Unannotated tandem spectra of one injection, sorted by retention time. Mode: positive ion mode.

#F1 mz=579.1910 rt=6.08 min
Peak m/z	Intensity
133.091	276
149.025	999
237.067	124
281.102	643
281.118	141
360.240	127
426.205	184
440.676	141
457.874	124
473.145	248
474.160	144
533.252	127
542.306	132
561.237	144

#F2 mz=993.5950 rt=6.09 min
Peak m/z	Intensity
424.744	11
428.185	12
462.128	11
463.199	13
595.061	13
701.188	11
791.344	23
830.300	18
865.963	10
910.252	17
941.555	12
961.806	15
976.330	18
993.583	999

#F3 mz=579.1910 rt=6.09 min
Peak m/z	Intensity
149.026	913
166.136	709
193.061	945
206.178	569
268.198	999
281.101	631
303.090	731
352.052	731
353.121	473
367.187	774
463.223	559
521.199	677
537.324	526
561.404	494

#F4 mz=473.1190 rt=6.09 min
Peak m/z	Intensity
114.095	471
125.065	382
149.022	698
191.073	633
193.051	999
204.106	495
273.153	406
373.083	504
414.184	471
426.260	495
432.172	471
439.375	430
440.206	430
456.248	546

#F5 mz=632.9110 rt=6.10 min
Peak m/z	Intensity
206.132	999
439.371	641
553.292	765
568.915	974
569.627	617
601.255	579

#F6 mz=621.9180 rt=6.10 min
Peak m/z	Intensity
114.089	370
391.322	381
408.280	284
436.310	661
492.857	795
493.357	605
501.371	408
516.202	306
549.390	999
549.414	340
549.900	477
558.415	675
605.175	388
613.437	545

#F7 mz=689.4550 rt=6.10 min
Peak m/z	Intensity
89.059	478
174.124	469
381.155	730
411.149	426
432.961	626
465.201	999
524.736	426
558.197	547
558.333	495
581.780	564
609.280	460
633.489	660
654.237	469
671.937	495

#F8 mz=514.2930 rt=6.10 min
Peak m/z	Intensity
99.050	368
117.062	383
133.086	518
150.141	593
274.154	492
324.754	451
353.245	376
365.182	383
387.078	406
397.220	533
400.188	413
419.186	999
421.234	473
497.298	367

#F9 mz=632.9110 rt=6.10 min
Peak m/z	Intensity
211.141	705
396.163	666
434.355	999
460.211	725
491.699	558
504.230	558
517.669	548
526.367	637
561.214	578
570.957	911
616.306	656

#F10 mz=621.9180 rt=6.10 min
Peak m/z	Intensity
196.179	405
210.148	389
417.808	424
436.305	349
436.827	690
492.853	957
493.355	400
493.370	490
501.357	401
549.394	999
549.893	720
549.917	475
550.400	656
613.430	790

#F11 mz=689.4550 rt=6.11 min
Peak m/z	Intensity
177.119	476
325.188	999
358.272	535
393.211	500
459.871	844
466.378	547
504.508	690
516.227	963
552.416	618
564.804	559
569.301	868
611.449	583
671.284	654
672.387	559

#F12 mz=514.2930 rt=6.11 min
Peak m/z	Intensity
89.059	525
99.044	378
117.063	793
133.088	387
184.183	363
271.176	306
320.734	315
321.118	287
381.296	325
425.355	592
427.249	363
497.265	296
497.314	306
514.290	999

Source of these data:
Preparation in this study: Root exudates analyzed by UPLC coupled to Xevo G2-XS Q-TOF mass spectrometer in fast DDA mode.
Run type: pooled QC
Title: CoverCrop RootExudates LCMS/MS DDA
Accession: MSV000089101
